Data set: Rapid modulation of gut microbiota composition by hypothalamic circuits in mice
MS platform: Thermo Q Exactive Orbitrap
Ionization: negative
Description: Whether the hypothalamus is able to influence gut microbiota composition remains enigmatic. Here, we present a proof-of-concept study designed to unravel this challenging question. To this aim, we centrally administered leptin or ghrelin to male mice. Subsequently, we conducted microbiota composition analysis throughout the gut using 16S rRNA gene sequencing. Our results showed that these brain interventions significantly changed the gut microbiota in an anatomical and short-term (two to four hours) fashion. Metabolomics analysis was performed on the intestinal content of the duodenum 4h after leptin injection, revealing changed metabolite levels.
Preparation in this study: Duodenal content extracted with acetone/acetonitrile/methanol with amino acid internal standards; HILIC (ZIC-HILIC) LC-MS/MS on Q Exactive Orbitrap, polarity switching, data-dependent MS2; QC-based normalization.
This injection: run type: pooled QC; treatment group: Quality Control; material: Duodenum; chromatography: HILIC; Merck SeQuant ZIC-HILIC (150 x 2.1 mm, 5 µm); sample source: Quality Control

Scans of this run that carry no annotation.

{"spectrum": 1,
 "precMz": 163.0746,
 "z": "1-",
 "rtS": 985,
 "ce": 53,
 "peakList": [[163.074, 0.495], [151.018, 0.301], [143.903, 0.315], [100.058, 1.000], [61.988, 0.409]]}

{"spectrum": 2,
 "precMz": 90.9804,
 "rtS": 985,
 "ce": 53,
 "peakList": [[80.053, 1.000], [66.046, 0.950]]}

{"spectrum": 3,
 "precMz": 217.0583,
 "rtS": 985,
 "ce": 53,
 "peakList": [[108.489, 0.128], [96.422, 0.117], [96.365, 0.123], [91.992, 0.273], [79.349, 0.121], [61.988, 1.000], [52.585, 0.104], [51.043, 0.102]]}

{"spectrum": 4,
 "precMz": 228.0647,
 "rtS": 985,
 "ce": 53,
 "peakList": [[210.041, 0.373], [127.153, 0.315], [91.990, 0.856], [78.960, 1.000], [64.994, 0.243], [59.001, 0.280]]}

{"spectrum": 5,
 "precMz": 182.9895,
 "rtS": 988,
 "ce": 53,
 "peakList": [[112.987, 0.236], [68.996, 1.000]]}

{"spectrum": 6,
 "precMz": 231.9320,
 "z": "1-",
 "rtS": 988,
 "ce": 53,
 "peakList": [[221.261, 0.743], [151.851, 0.744], [140.048, 0.699], [99.927, 1.000], [91.993, 0.844]]}

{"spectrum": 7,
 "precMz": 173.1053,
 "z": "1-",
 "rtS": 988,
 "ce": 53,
 "peakList": [[132.088, 1.000], [131.084, 0.274], [65.915, 0.178], [61.988, 0.855]]}

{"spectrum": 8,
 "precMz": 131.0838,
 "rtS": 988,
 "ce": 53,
 "peakList": [[99.393, 0.604], [91.991, 1.000], [82.054, 0.672]]}

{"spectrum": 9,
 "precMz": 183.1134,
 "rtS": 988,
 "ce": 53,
 "peakList": [[112.987, 0.233], [68.996, 1.000]]}

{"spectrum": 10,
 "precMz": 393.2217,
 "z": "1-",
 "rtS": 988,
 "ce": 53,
 "peakList": [[317.796, 0.389], [131.084, 1.000], [130.118, 0.376], [91.992, 0.646]]}

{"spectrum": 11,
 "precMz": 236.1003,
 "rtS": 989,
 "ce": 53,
 "peakList": [[217.617, 0.121], [180.405, 0.139], [154.725, 0.127], [68.095, 0.101], [61.988, 1.000], [51.082, 0.087]]}

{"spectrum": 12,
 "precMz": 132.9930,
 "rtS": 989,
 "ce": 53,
 "peakList": [[115.005, 1.000], [90.015, 0.304], [88.077, 0.294], [71.014, 0.987], [68.996, 0.664]]}

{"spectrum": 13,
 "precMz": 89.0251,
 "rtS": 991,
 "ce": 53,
 "peakList": [[89.025, 1.000], [82.717, 0.018], [81.652, 0.016], [71.014, 0.041], [66.463, 0.017], [56.696, 0.014], [56.656, 0.016], [54.913, 0.014]]}

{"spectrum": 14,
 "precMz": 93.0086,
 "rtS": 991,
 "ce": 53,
 "peakList": [[57.933, 1.000]]}

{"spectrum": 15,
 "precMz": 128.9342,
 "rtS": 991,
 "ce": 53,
 "peakList": [[99.539, 0.267], [88.601, 0.247], [87.674, 0.248], [84.944, 1.000], [83.166, 0.232], [78.180, 0.241], [77.190, 0.230], [65.709, 0.253], [52.906, 0.286], [51.731, 0.250]]}

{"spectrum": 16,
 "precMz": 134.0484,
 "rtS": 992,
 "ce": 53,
 "peakList": [[134.049, 1.000], [127.105, 0.134], [107.038, 0.391], [91.990, 0.324], [85.019, 0.125]]}

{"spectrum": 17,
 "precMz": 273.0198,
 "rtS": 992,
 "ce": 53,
 "peakList": [[181.997, 0.301], [104.649, 0.291], [92.715, 0.243], [68.996, 1.000], [63.562, 0.270], [54.392, 0.254]]}

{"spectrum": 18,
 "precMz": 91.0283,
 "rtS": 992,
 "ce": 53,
 "peakList": [[75.994, 0.910], [68.281, 0.930], [59.013, 1.000]]}

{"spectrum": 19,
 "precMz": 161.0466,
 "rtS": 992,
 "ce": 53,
 "peakList": [[91.992, 1.000], [75.243, 0.894], [63.295, 0.722]]}

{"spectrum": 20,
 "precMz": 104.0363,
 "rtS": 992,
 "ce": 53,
 "peakList": [[94.986, 0.487], [91.991, 0.497], [74.025, 1.000], [72.009, 0.527]]}

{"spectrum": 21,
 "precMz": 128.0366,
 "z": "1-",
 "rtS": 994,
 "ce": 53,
 "peakList": [[128.037, 1.000], [89.954, 0.037], [69.951, 0.032], [68.899, 0.027]]}

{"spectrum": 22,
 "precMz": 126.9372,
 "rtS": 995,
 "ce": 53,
 "peakList": [[85.868, 0.165], [82.947, 1.000], [66.485, 0.183], [63.564, 0.175], [60.584, 0.186], [53.892, 0.149]]}

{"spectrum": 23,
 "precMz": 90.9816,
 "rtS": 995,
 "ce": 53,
 "peakList": [[73.883, 1.000]]}

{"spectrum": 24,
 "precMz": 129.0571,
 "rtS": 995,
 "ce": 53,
 "peakList": [[96.945, 0.248], [93.766, 0.207], [87.534, 0.243], [85.994, 0.187], [84.944, 1.000], [77.593, 0.264], [65.263, 0.196], [58.184, 0.204], [57.195, 0.188], [56.637, 0.173]]}

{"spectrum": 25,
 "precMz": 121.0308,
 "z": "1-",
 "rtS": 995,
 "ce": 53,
 "peakList": [[121.031, 1.000], [110.761, 0.379], [91.991, 0.676], [88.112, 0.311], [81.829, 0.322], [80.340, 0.335], [78.547, 0.348], [59.698, 0.394], [57.709, 0.280], [51.689, 0.371]]}

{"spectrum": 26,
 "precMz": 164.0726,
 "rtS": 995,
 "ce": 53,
 "peakList": [[158.989, 0.756], [91.993, 1.000], [83.391, 0.554], [80.885, 0.624], [79.625, 0.568], [77.658, 0.586], [54.497, 0.509], [54.125, 0.710], [52.385, 0.628]]}

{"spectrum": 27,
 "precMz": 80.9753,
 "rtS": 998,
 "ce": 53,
 "peakList": [[66.325, 1.000]]}

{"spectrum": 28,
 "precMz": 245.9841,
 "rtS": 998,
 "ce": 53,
 "peakList": [[143.864, 0.023], [119.263, 0.021], [72.962, 0.022], [61.988, 1.000]]}

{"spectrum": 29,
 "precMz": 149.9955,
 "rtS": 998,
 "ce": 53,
 "peakList": [[128.235, 1.000], [113.352, 0.792], [64.733, 0.845], [54.041, 0.767]]}

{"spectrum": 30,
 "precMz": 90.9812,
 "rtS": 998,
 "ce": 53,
 "peakList": [[87.234, 1.000], [78.905, 0.903], [68.909, 0.825], [53.591, 0.707], [51.543, 0.756]]}

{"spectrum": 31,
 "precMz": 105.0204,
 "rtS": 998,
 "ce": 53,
 "peakList": [[105.020, 0.171], [82.026, 0.122], [76.088, 0.120], [59.014, 1.000]]}

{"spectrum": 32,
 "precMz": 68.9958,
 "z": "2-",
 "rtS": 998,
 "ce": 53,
 "peakList": [[102.636, 0.360], [93.664, 0.469], [91.992, 1.000], [71.811, 0.416], [66.867, 0.390], [52.726, 0.318]]}

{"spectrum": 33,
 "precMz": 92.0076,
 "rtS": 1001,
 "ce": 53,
 "peakList": [[80.396, 0.985], [60.278, 1.000]]}

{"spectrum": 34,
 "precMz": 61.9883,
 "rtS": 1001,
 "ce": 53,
 "peakList": [[61.988, 1.000]]}

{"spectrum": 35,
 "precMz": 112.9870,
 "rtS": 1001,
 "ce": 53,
 "peakList": [[112.987, 0.048], [68.996, 1.000]]}

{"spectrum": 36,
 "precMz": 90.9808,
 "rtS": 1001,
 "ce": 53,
 "peakList": [[80.448, 0.812], [78.341, 0.816], [75.427, 1.000], [61.961, 0.820], [52.608, 0.784]]}

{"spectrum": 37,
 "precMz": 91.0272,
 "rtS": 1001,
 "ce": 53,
 "peakList": [[82.101, 0.904], [61.022, 0.803], [59.764, 0.747], [57.886, 0.794], [55.270, 1.000]]}

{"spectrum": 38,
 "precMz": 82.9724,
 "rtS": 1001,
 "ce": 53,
 "peakList": [[76.700, 0.889], [74.127, 1.000], [66.486, 0.748], [64.839, 0.896]]}

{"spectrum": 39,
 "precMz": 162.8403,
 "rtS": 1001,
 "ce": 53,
 "peakList": [[162.841, 1.000], [91.991, 0.365], [89.804, 0.253], [88.305, 0.332], [61.989, 0.442], [59.669, 0.233], [56.282, 0.240], [54.475, 0.283]]}

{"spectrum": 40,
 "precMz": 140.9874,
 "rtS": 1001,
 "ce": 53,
 "peakList": [[123.165, 1.000], [107.935, 0.959], [54.940, 0.750]]}

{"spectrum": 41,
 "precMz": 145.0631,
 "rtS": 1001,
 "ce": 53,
 "peakList": [[145.063, 1.000], [117.541, 0.911], [74.092, 0.777], [72.159, 0.747], [65.508, 0.800], [55.914, 0.884]]}

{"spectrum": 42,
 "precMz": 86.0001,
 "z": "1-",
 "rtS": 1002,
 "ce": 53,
 "peakList": [[77.326, 0.981], [68.389, 0.926], [55.360, 1.000]]}

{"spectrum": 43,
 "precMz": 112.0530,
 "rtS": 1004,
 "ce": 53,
 "peakList": [[112.053, 1.000], [96.975, 0.026]]}

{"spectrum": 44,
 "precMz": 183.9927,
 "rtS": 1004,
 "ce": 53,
 "peakList": [[133.201, 0.100], [113.991, 0.127], [83.228, 0.089], [69.999, 0.495], [68.996, 1.000], [65.659, 0.095], [61.838, 0.093], [60.104, 0.087], [55.778, 0.082]]}

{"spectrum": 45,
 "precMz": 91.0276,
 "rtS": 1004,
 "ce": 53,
 "peakList": [[86.727, 1.000], [79.581, 0.893], [70.707, 0.908], [60.429, 0.938]]}

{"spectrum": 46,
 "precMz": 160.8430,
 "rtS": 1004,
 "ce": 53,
 "peakList": [[160.844, 1.000], [87.119, 0.239], [79.459, 0.225], [75.061, 0.213], [68.371, 0.211], [62.727, 0.196]]}

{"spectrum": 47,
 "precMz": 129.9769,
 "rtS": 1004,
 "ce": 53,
 "peakList": [[91.993, 0.074], [91.988, 0.066], [84.882, 0.076], [61.988, 1.000]]}

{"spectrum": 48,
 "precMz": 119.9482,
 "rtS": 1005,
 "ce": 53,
 "peakList": [[71.352, 0.133], [68.748, 0.140], [63.742, 0.164], [63.221, 0.173], [62.502, 0.147], [61.988, 1.000], [60.079, 0.149], [52.490, 0.137]]}

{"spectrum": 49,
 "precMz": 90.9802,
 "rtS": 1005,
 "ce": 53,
 "peakList": [[87.775, 0.926], [72.568, 0.912], [65.407, 0.811], [61.185, 0.920], [58.515, 0.839], [56.154, 0.938], [55.814, 1.000], [51.747, 0.825]]}

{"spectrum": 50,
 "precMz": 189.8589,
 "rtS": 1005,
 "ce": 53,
 "peakList": [[161.878, 0.287], [143.866, 0.573], [128.126, 0.174], [92.036, 0.145], [91.990, 0.230], [91.071, 0.142], [88.991, 0.182], [61.988, 1.000]]}

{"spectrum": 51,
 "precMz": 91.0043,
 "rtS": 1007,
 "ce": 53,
 "peakList": [[68.705, 0.933], [67.697, 0.961], [66.327, 1.000]]}

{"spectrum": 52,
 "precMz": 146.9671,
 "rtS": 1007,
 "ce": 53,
 "peakList": [[61.988, 1.000]]}

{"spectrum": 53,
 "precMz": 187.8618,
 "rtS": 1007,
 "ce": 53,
 "peakList": [[159.880, 0.287], [141.870, 0.654], [126.140, 0.103], [102.936, 0.102], [91.992, 0.209], [61.988, 1.000]]}

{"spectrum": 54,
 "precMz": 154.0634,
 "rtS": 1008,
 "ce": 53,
 "peakList": [[148.581, 0.620], [134.749, 0.674], [125.587, 0.724], [105.916, 0.648], [93.047, 1.000], [88.341, 0.577], [72.683, 0.523], [64.566, 0.553], [56.449, 0.484]]}

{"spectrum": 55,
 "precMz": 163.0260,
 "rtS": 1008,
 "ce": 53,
 "peakList": [[131.644, 0.926], [130.881, 0.784], [61.988, 1.000], [55.624, 0.662]]}

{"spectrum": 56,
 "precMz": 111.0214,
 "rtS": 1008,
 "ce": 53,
 "peakList": [[111.021, 1.000], [95.052, 0.432], [91.991, 0.557], [78.959, 0.962], [66.895, 0.415]]}

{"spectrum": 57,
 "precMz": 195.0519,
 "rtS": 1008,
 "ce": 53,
 "peakList": [[113.018, 0.363], [91.991, 1.000], [57.373, 0.353]]}

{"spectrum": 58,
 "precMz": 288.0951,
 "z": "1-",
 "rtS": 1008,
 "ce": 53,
 "peakList": [[159.849, 0.233], [96.892, 0.211], [91.993, 0.506], [91.988, 0.275], [61.988, 1.000]]}

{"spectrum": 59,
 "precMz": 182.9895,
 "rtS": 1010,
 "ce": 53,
 "peakList": [[112.987, 0.232], [68.996, 1.000]]}

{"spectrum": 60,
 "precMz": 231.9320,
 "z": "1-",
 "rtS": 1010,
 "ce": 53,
 "peakList": [[204.797, 0.221], [131.079, 0.241], [115.923, 0.310], [106.021, 0.180], [99.927, 1.000], [91.991, 0.497]]}

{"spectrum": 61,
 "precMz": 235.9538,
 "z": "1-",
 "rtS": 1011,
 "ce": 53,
 "peakList": [[197.495, 0.081], [110.568, 0.072], [106.827, 0.078], [69.708, 0.076], [61.988, 1.000], [54.568, 0.061], [53.957, 0.060]]}

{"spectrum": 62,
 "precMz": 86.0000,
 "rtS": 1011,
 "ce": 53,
 "peakList": [[86.000, 1.000], [78.732, 0.393], [63.628, 0.394], [55.860, 0.351]]}

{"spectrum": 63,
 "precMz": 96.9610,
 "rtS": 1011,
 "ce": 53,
 "peakList": [[96.961, 1.000], [91.992, 0.111], [79.962, 0.064], [79.958, 0.413], [78.959, 0.800]]}

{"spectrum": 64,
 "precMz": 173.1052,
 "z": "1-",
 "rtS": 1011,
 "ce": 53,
 "peakList": [[164.435, 0.343], [154.949, 1.000], [131.084, 0.474], [89.949, 0.308], [86.511, 0.325], [54.274, 0.278]]}

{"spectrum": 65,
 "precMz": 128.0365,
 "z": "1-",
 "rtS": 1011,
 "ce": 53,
 "peakList": [[121.807, 0.352], [94.400, 0.383], [92.157, 0.334], [84.944, 1.000], [79.358, 0.267], [77.829, 0.301], [58.833, 0.307], [52.577, 0.280], [50.272, 0.229]]}

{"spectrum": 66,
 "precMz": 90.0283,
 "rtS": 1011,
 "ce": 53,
 "peakList": [[90.028, 1.000], [67.920, 0.683], [66.966, 0.613], [56.040, 0.602]]}

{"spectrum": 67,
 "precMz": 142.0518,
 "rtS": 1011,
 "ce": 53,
 "peakList": [[91.992, 1.000], [62.830, 0.603]]}

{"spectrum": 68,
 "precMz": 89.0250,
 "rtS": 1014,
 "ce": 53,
 "peakList": [[89.025, 1.000], [87.010, 0.025], [78.894, 0.015], [71.014, 0.028], [63.974, 0.014]]}

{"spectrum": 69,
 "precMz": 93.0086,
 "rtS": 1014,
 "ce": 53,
 "peakList": [[93.010, 0.977], [76.926, 1.000]]}

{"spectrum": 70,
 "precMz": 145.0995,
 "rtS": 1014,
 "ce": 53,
 "peakList": [[145.100, 1.000], [112.135, 0.328], [106.084, 0.290], [91.990, 0.291]]}

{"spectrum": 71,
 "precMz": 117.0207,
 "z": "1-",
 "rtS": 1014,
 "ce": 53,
 "peakList": [[117.021, 0.175], [73.030, 1.000], [52.982, 0.094]]}

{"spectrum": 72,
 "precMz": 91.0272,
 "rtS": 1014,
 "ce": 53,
 "peakList": [[54.870, 0.979], [54.646, 1.000]]}

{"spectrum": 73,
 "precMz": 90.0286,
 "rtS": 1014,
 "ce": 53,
 "peakList": [[90.029, 1.000], [83.953, 0.710], [83.523, 0.660], [80.992, 0.622], [50.415, 0.503]]}

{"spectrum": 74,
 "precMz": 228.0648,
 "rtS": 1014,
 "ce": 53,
 "peakList": [[155.082, 0.403], [110.975, 0.398], [99.927, 0.432], [91.994, 0.561], [91.989, 0.697], [78.959, 1.000]]}

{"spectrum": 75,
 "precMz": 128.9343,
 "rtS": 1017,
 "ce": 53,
 "peakList": [[87.578, 0.289], [84.944, 1.000], [60.276, 0.207], [59.209, 0.184], [54.579, 0.208], [52.849, 0.181]]}

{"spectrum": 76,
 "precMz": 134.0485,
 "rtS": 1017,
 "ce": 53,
 "peakList": [[134.049, 1.000], [115.915, 0.190], [107.038, 0.421], [91.990, 0.257], [85.951, 0.185], [68.004, 0.164], [61.920, 0.155], [57.087, 0.210]]}

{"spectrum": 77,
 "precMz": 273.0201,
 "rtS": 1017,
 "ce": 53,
 "peakList": [[229.746, 0.230], [196.127, 0.250], [156.039, 0.242], [112.987, 0.201], [91.993, 0.232], [68.996, 1.000]]}

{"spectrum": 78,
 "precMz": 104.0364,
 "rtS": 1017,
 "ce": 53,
 "peakList": [[97.133, 0.385], [80.044, 0.358], [74.025, 1.000], [72.009, 0.545]]}

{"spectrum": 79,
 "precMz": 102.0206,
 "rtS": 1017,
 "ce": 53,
 "peakList": [[84.542, 0.929], [79.310, 0.904], [73.586, 0.903], [69.328, 0.944], [56.737, 0.886], [51.898, 1.000], [51.538, 0.801]]}

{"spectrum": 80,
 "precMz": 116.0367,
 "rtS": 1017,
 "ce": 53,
 "peakList": [[91.992, 1.000], [62.454, 0.576]]}

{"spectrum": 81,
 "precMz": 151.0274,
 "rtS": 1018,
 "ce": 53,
 "peakList": [[151.027, 1.000], [69.888, 0.514], [53.046, 0.467], [50.035, 0.460]]}

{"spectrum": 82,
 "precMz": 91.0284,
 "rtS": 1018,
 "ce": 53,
 "peakList": [[83.212, 1.000], [74.193, 0.780], [73.870, 0.859], [56.754, 0.831]]}

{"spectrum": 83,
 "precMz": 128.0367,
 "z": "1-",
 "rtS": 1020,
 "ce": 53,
 "peakList": [[128.037, 1.000], [91.992, 0.173], [61.893, 0.102], [50.922, 0.091]]}

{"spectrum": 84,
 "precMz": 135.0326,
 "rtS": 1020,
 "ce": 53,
 "peakList": [[135.033, 0.610], [100.922, 0.055], [92.026, 1.000], [91.992, 0.072], [89.025, 0.253], [71.030, 0.050], [69.095, 0.055], [66.010, 0.200], [65.015, 0.402]]}

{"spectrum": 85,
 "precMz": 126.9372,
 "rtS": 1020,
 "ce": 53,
 "peakList": [[114.552, 0.139], [83.732, 0.118], [82.947, 1.000], [50.745, 0.105]]}

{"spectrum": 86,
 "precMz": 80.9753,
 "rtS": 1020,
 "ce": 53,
 "peakList": [[73.132, 1.000], [63.226, 0.922], [51.541, 0.841]]}

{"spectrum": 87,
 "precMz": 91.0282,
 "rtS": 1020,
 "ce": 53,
 "peakList": [[78.601, 1.000], [71.338, 0.799], [67.371, 0.814], [61.062, 0.794], [54.534, 0.737], [50.186, 0.697]]}

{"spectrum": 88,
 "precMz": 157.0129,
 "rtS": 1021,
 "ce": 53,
 "peakList": [[154.801, 0.586], [142.177, 0.625], [139.522, 0.496], [92.728, 0.559], [89.025, 1.000], [82.670, 0.630], [62.688, 0.529], [61.344, 0.505], [55.173, 0.455]]}

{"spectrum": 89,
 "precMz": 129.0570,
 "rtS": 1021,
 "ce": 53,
 "peakList": [[84.944, 1.000], [80.644, 0.283], [74.286, 0.240], [62.949, 0.269], [53.802, 0.258]]}

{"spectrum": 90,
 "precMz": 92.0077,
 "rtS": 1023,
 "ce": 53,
 "peakList": [[51.397, 1.000]]}

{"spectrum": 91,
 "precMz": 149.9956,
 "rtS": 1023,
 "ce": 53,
 "peakList": [[149.996, 0.997], [121.143, 0.535], [106.006, 1.000], [65.986, 0.568]]}

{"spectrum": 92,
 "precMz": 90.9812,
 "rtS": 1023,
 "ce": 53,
 "peakList": [[89.363, 0.859], [86.957, 1.000]]}

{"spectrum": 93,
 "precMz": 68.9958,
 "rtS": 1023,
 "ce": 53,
 "peakList": [[57.785, 0.997], [54.521, 1.000], [54.233, 0.992]]}

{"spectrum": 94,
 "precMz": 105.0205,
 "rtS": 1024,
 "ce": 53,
 "peakList": [[105.021, 0.232], [95.074, 0.229], [91.990, 0.654], [59.014, 1.000], [57.972, 0.221]]}

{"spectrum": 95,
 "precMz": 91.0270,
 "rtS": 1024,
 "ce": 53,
 "peakList": [[75.139, 1.000], [70.565, 0.956], [50.155, 0.961]]}

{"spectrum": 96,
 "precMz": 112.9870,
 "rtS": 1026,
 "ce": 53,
 "peakList": [[112.987, 0.021], [68.996, 1.000]]}

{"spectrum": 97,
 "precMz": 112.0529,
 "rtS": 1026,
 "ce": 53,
 "peakList": [[112.053, 1.000], [96.166, 0.031], [94.022, 0.031], [88.571, 0.027], [56.322, 0.031], [55.095, 0.031], [51.890, 0.026], [51.221, 0.023]]}

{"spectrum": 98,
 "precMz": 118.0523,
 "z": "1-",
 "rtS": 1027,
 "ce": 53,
 "peakList": [[93.808, 0.251], [91.991, 0.511], [81.539, 0.313], [81.256, 0.276], [74.025, 1.000], [54.305, 0.298]]}

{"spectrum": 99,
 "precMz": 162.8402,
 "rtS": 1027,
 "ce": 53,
 "peakList": [[162.841, 1.000], [98.992, 0.204], [97.949, 0.182], [91.991, 0.348], [75.991, 0.179], [61.988, 0.476]]}

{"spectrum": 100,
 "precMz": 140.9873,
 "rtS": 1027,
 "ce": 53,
 "peakList": [[100.084, 0.747], [86.714, 0.846], [78.505, 1.000], [56.094, 0.756]]}
